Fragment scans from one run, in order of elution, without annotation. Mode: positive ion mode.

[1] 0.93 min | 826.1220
|| m/z (Th) || I(rel) % ||
|| 188.0709 || 24 ||
|| 203.0508 || 7 ||
|| 205.0968 || 14 ||
|| 206.1024 || 3 ||
|| 622.0278 || 100 ||
|| 623.0305 || 17 ||
|| 624.0344 || 2 ||
|| 644.0095 || 5 ||

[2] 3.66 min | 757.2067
|| m/z (Th) || I(rel) % ||
|| 147.0434 || 13 ||
|| 271.0598 || 100 ||
|| 272.0653 || 13 ||
|| 273.0574 || 5 ||
|| 287.0565 || 9 ||
|| 433.1146 || 6 ||
|| 595.1446 || 11 ||

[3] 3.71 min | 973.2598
|| m/z (Th) || I(rel) % ||
|| 177.0543 || 17 ||
|| 178.0598 || 3 ||
|| 271.0563 || 2 ||
|| 289.0757 || 2 ||
|| 290.0753 || 3 ||
|| 311.0521 || 7 ||
|| 339.1020 || 2 ||
|| 414.0930 || 2 ||
|| 455.0938 || 3 ||
|| 473.1043 || 29 ||
|| 474.1062 || 7 ||
|| 475.1182 || 2 ||
|| 495.1185 || 6 ||
|| 523.1437 || 18 ||
|| 524.1515 || 4 ||
|| 539.1078 || 5 ||
|| 793.1924 || 2 ||
|| 811.2024 || 9 ||
|| 812.1860 || 2 ||
|| 827.1667 || 5 ||
|| 828.1769 || 2 ||
|| 973.2583 || 100 ||

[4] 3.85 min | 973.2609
|| m/z (Th) || I(rel) % ||
|| 177.0509 || 4 ||
|| 271.0612 || 24 ||
|| 272.0617 || 3 ||
|| 293.0474 || 4 ||
|| 433.1180 || 4 ||
|| 473.1060 || 9 ||
|| 523.1428 || 11 ||
|| 539.1091 || 5 ||
|| 771.2133 || 8 ||
|| 772.2225 || 4 ||
|| 793.1922 || 24 ||
|| 794.1947 || 6 ||
|| 795.2083 || 4 ||
|| 827.1714 || 5 ||
|| 828.1802 || 3 ||
|| 955.2485 || 35 ||
|| 956.2503 || 12 ||
|| 957.2570 || 7 ||
|| 973.2581 || 100 ||

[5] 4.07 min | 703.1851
|| m/z (Th) || I(rel) % ||
|| 177.0553 || 10 ||
|| 271.0614 || 14 ||
|| 407.0923 || 11 ||
|| 408.0965 || 5 ||
|| 441.0670 || 5 ||
|| 644.0021 || 8 ||
|| 703.1865 || 100 ||

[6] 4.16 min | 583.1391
|| m/z (Th) || I(rel) % ||
|| 127.0390 || 8 ||
|| 145.0292 || 16 ||
|| 147.0435 || 7 ||
|| 177.0545 || 100 ||
|| 178.0606 || 15 ||
|| 269.0353 || 8 ||
|| 271.0622 || 15 ||
|| 279.0864 || 10 ||
|| 287.0447 || 23 ||
|| 293.0328 || 10 ||
|| 311.0453 || 14 ||
|| 329.0540 || 9 ||
|| 335.0454 || 10 ||
|| 337.0605 || 16 ||
|| 345.0267 || 8 ||
|| 355.0688 || 8 ||
|| 363.0391 || 25 ||
|| 377.0569 || 8 ||
|| 395.0655 || 15 ||
|| 413.0794 || 22 ||
|| 455.0892 || 10 ||
|| 539.1093 || 9 ||

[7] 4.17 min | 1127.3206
|| m/z (Th) || I(rel) % ||
|| 121.0287 || 5 ||
|| 145.0288 || 4 ||
|| 177.0551 || 100 ||
|| 178.0581 || 11 ||
|| 271.0606 || 24 ||
|| 272.0639 || 3 ||
|| 289.0706 || 19 ||
|| 290.0740 || 3 ||
|| 313.0720 || 3 ||
|| 321.0988 || 5 ||
|| 331.0830 || 3 ||
|| 339.1082 || 15 ||
|| 340.1109 || 3 ||
|| 433.1116 || 4 ||
|| 515.1533 || 2 ||
|| 609.1627 || 3 ||
|| 947.2619 || 6 ||
|| 948.2654 || 3 ||
|| 1109.3083 || 2 ||

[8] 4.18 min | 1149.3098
|| m/z (Th) || I(rel) % ||
|| 177.0551 || 30 ||
|| 178.0575 || 4 ||
|| 271.0603 || 25 ||
|| 272.0640 || 5 ||
|| 289.0668 || 3 ||
|| 433.1132 || 3 ||
|| 473.1037 || 11 ||
|| 474.1067 || 3 ||
|| 502.1121 || 3 ||
|| 519.1104 || 6 ||
|| 520.1177 || 4 ||
|| 583.1354 || 5 ||
|| 699.1884 || 29 ||
|| 700.1938 || 13 ||
|| 701.1999 || 3 ||
|| 717.2008 || 3 ||
|| 718.2015 || 3 ||
|| 987.2527 || 7 ||
|| 988.2626 || 3 ||
|| 1003.2194 || 4 ||
|| 1004.2162 || 3 ||
|| 1149.3038 || 100 ||

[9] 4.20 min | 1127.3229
|| m/z (Th) || I(rel) % ||
|| 121.0290 || 7 ||
|| 177.0562 || 100 ||
|| 178.0559 || 10 ||
|| 271.0608 || 42 ||
|| 272.0628 || 10 ||
|| 287.0611 || 7 ||
|| 305.0240 || 5 ||
|| 339.1066 || 16 ||
|| 365.1083 || 6 ||

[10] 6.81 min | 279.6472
|| m/z (Th) || I(rel) % ||
|| 104.1082 || 42 ||
|| 109.1050 || 8 ||
|| 112.9911 || 31 ||
|| 118.9191 || 11 ||
|| 125.0002 || 25 ||
|| 131.0035 || 25 ||
|| 136.9317 || 29 ||
|| 149.0193 || 13 ||
|| 154.9447 || 39 ||
|| 162.9500 || 12 ||
|| 166.0622 || 14 ||
|| 172.9522 || 23 ||
|| 180.9572 || 49 ||
|| 184.0733 || 100 ||
|| 190.9607 || 10 ||
|| 198.9710 || 29 ||
|| 210.9697 || 14 ||
|| 216.9760 || 20 ||
|| 226.0175 || 8 ||
|| 228.9765 || 19 ||
|| 240.0990 || 13 ||

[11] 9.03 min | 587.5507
|| m/z (Th) || I(rel) % ||
|| 587.5495 || 100 ||

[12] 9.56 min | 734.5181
|| m/z (Th) || I(rel) % ||
|| 184.0738 || 8 ||
|| 573.4876 || 10 ||
|| 574.4971 || 4 ||
|| 599.4288 || 6 ||
|| 599.4957 || 4 ||
|| 734.5160 || 100 ||

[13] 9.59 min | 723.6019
|| m/z (Th) || I(rel) % ||
|| 95.0867 || 2 ||
|| 109.1036 || 1 ||
|| 148.9984 || 14 ||
|| 263.2376 || 1 ||
|| 337.2738 || 1 ||
|| 443.2512 || 1 ||
|| 467.2542 || 2 ||
|| 575.5045 || 5 ||
|| 576.5061 || 2 ||
|| 577.5048 || 1 ||
|| 597.4856 || 10 ||
|| 598.4911 || 3 ||
|| 599.5035 || 4 ||
|| 600.5095 || 1 ||
|| 601.5201 || 1 ||
|| 615.4960 || 1 ||
|| 720.4754 || 1 ||
|| 721.4799 || 1 ||
|| 723.6014 || 100 ||

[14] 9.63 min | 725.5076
|| m/z (Th) || I(rel) % ||
|| 95.0866 || 4 ||
|| 148.9976 || 100 ||
|| 183.0424 || 4 ||
|| 239.2398 || 4 ||
|| 263.2399 || 8 ||
|| 265.2538 || 4 ||
|| 337.2749 || 7 ||
|| 443.2542 || 5 ||
|| 467.2549 || 12 ||
|| 575.5019 || 32 ||
|| 576.5065 || 15 ||
|| 577.5159 || 5 ||
|| 597.4849 || 65 ||
|| 598.4899 || 21 ||
|| 599.5038 || 26 ||
|| 600.5040 || 11 ||
|| 601.5207 || 18 ||
|| 602.5255 || 6 ||
|| 722.5168 || 5 ||
|| 723.4973 || 83 ||
|| 723.6010 || 73 ||
|| 725.4991 || 8 ||

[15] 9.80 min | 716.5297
|| m/z (Th) || I(rel) % ||
|| 95.0876 || 4 ||
|| 97.1009 || 5 ||
|| 109.1007 || 6 ||
|| 183.0448 || 3 ||
|| 239.2366 || 6 ||
|| 280.2659 || 3 ||
|| 282.2767 || 4 ||
|| 298.2817 || 3 ||
|| 306.2801 || 6 ||
|| 313.2723 || 3 ||
|| 337.2726 || 7 ||
|| 381.2644 || 4 ||
|| 536.5092 || 11 ||
|| 537.5067 || 4 ||
|| 554.5150 || 5 ||
|| 575.5032 || 100 ||
|| 576.5090 || 33 ||
|| 577.5155 || 12 ||
|| 578.5226 || 3 ||
|| 589.5237 || 10 ||
|| 599.5043 || 3 ||

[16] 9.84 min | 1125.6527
|| m/z (Th) || I(rel) % ||
|| 337.2755 || 3 ||
|| 600.5032 || 3 ||
|| 1125.6547 || 100 ||

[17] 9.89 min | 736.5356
|| m/z (Th) || I(rel) % ||
|| 736.5338 || 100 ||

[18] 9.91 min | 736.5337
|| m/z (Th) || I(rel) % ||
|| 482.3100 || 1 ||
|| 736.5339 || 100 ||

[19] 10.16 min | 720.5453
|| m/z (Th) || I(rel) % ||
|| 95.0875 || 5 ||
|| 123.1163 || 6 ||
|| 148.9974 || 100 ||
|| 167.0092 || 6 ||
|| 183.0432 || 4 ||
|| 239.2357 || 4 ||
|| 263.2350 || 6 ||
|| 313.2768 || 6 ||
|| 381.2631 || 5 ||
|| 382.2598 || 4 ||
|| 437.2895 || 4 ||
|| 467.2574 || 16 ||
|| 575.5035 || 80 ||
|| 576.5069 || 30 ||
|| 577.5190 || 11 ||
|| 578.5288 || 4 ||
|| 595.4808 || 5 ||
|| 597.4864 || 59 ||
|| 598.4899 || 17 ||
|| 599.5018 || 16 ||
|| 615.4937 || 3 ||
|| 720.5422 || 66 ||

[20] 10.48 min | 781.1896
|| m/z (Th) || I(rel) % ||
|| 149.0457 || 3 ||
|| 184.0739 || 10 ||
|| 223.0658 || 5 ||
|| 224.0669 || 3 ||
|| 225.0448 || 4 ||
|| 227.0390 || 3 ||
|| 285.0102 || 6 ||
|| 286.0166 || 4 ||
|| 299.0632 || 6 ||
|| 300.0613 || 4 ||
|| 301.0588 || 6 ||
|| 355.0723 || 9 ||
|| 356.0718 || 8 ||
|| 357.0680 || 12 ||
|| 358.0674 || 3 ||
|| 359.0307 || 3 ||
|| 360.0291 || 4 ||
|| 361.0284 || 7 ||
|| 371.1031 || 3 ||
|| 373.0936 || 3 ||
|| 431.0879 || 4 ||
|| 781.1876 || 100 ||

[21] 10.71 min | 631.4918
|| m/z (Th) || I(rel) % ||
|| 629.4757 || 6 ||
|| 631.4902 || 100 ||

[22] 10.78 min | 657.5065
|| m/z (Th) || I(rel) % ||
|| 301.2097 || 3 ||
|| 319.2271 || 18 ||
|| 320.2299 || 2 ||
|| 337.2719 || 4 ||
|| 339.2897 || 3 ||
|| 375.2520 || 10 ||
|| 376.2573 || 4 ||
|| 655.4916 || 100 ||
|| 657.5051 || 91 ||

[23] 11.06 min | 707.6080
|| m/z (Th) || I(rel) % ||
|| 203.0520 || 1 ||
|| 577.5194 || 1 ||
|| 578.5222 || 4 ||
|| 579.5262 || 1 ||
|| 705.5881 || 1 ||
|| 707.6074 || 100 ||

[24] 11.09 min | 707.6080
|| m/z (Th) || I(rel) % ||
|| 190.9030 || 1 ||
|| 203.0527 || 1 ||
|| 577.5226 || 1 ||
|| 578.5252 || 4 ||
|| 579.5180 || 2 ||
|| 705.5931 || 5 ||
|| 707.6078 || 100 ||

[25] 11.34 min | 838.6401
|| m/z (Th) || I(rel) % ||
|| 838.6387 || 100 ||

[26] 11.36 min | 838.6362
|| m/z (Th) || I(rel) % ||
|| 838.6376 || 100 ||

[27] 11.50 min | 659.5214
|| m/z (Th) || I(rel) % ||
|| 321.2379 || 4 ||
|| 659.5235 || 100 ||

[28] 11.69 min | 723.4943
|| m/z (Th) || I(rel) % ||
|| 95.0854 || 3 ||
|| 148.9978 || 100 ||
|| 167.0113 || 5 ||
|| 239.2297 || 4 ||
|| 263.2348 || 3 ||
|| 443.2509 || 8 ||
|| 467.2537 || 9 ||
|| 469.2781 || 6 ||
|| 575.5006 || 24 ||
|| 576.5093 || 10 ||
|| 577.5184 || 22 ||
|| 578.5213 || 9 ||
|| 597.4872 || 44 ||
|| 598.4870 || 20 ||
|| 599.4984 || 27 ||
|| 600.5043 || 11 ||
|| 685.4319 || 12 ||
|| 686.4390 || 5 ||
|| 721.4783 || 7 ||
|| 723.4918 || 59 ||

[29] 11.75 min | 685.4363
|| m/z (Th) || I(rel) % ||
|| 685.4365 || 100 ||

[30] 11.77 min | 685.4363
|| m/z (Th) || I(rel) % ||
|| 685.4367 || 100 ||

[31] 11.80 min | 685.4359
|| m/z (Th) || I(rel) % ||
|| 685.4359 || 100 ||

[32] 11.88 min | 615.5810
|| m/z (Th) || I(rel) % ||
|| 123.0394 || 1 ||
|| 615.5800 || 100 ||

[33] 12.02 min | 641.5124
|| m/z (Th) || I(rel) % ||
|| 283.2665 || 8 ||
|| 284.2634 || 3 ||
|| 311.2943 || 9 ||
|| 559.5257 || 3 ||
|| 638.6046 || 5 ||
|| 641.5132 || 100 ||

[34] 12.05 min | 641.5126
|| m/z (Th) || I(rel) % ||
|| 101.0726 || 7 ||
|| 283.2680 || 13 ||
|| 284.2726 || 5 ||
|| 311.2941 || 15 ||
|| 638.6114 || 12 ||
|| 641.5131 || 100 ||

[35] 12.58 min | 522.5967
|| m/z (Th) || I(rel) % ||
|| 173.9906 || 5 ||
|| 522.5991 || 100 ||

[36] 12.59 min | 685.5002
|| m/z (Th) || I(rel) % ||
|| 90.9791 || 4 ||
|| 617.5124 || 100 ||
|| 618.5165 || 42 ||
|| 619.5196 || 7 ||
|| 682.5604 || 5 ||
|| 683.4340 || 3 ||
|| 685.5093 || 2 ||

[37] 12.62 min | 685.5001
|| m/z (Th) || I(rel) % ||
|| 617.5123 || 100 ||
|| 618.5193 || 60 ||
|| 619.5204 || 12 ||
|| 683.5128 || 12 ||
|| 683.5878 || 10 ||

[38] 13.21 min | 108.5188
|| m/z (Th) || I(rel) % ||
|| 57.9382 || 85 ||
|| 73.9301 || 29 ||
|| 88.0055 || 63 ||
|| 92.9490 || 24 ||
|| 97.0098 || 91 ||
|| 99.9499 || 33 ||
|| 101.9495 || 100 ||
|| 102.9582 || 23 ||
|| 106.0158 || 76 ||

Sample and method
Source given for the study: food metagenome
Mass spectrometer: maXis
Study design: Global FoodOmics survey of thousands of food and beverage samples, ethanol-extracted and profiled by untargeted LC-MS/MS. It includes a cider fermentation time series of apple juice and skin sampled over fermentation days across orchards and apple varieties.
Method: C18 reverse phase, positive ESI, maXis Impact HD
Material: food
Extract: ethanol-water
Dataset: GFOP - Food - Plate1-26;28
